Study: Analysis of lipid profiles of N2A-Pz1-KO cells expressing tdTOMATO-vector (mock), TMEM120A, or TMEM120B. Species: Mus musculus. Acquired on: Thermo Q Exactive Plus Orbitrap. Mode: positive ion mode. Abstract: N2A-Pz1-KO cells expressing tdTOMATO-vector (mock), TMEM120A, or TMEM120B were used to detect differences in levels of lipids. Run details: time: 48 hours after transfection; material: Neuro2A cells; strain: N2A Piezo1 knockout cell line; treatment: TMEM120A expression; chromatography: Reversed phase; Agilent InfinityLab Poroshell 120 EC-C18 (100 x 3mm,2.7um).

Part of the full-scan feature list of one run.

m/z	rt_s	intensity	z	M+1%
770.508	799	2.1e5	-	-
719.596	799	1.8e5	-	-
1109.317	799	1.4e5	2	148
794.616	799	5.8e5	-	-
751.302	799	5.4e5	-	-
819.657	800	4.1e5	-	-
778.594	800	2.6e5	-	-
1122.827	800	1.6e5	2	81
458.420	800	9.6e4	-	-
718.594	800	6.4e5	-	-
822.584	800	6.1e5	-	-
834.676	800	3.6e5	-	-
619.410	800	3.5e5	-	-
661.516	800	2.4e5	-	-
774.527	800	1.5e5	-	-
696.649	800	1.4e5	-	-
702.506	800	1.3e5	-	-
666.638	800	1.1e5	-	-
472.435	800	1.0e5	-	-
316.320	800	1.0e5	-	-
732.767	800	1.0e5	-	-
461.365	800	9.5e4	-	-
797.599	801	2.6e5	-	-
804.326	801	2.4e5	-	-
875.599	801	1.9e5	-	-
763.603	801	1.7e5	-	-
917.610	801	1.5e5	-	-
426.449	801	1.4e5	-	-
406.279	801	1.4e5	-	-
538.509	801	1.2e5	-	-
619.565	801	1.2e5	-	-
506.420	801	8.9e4	-	-
715.509	802	2.1e5	-	-
381.372	802	1.2e5	-	-
879.595	802	1.1e5	-	-
630.401	802	1.0e5	-	-
757.053	802	6.5e5	1	18
851.599	802	4.7e5	-	-
518.492	802	3.2e5	-	-
632.417	802	3.1e5	-	-
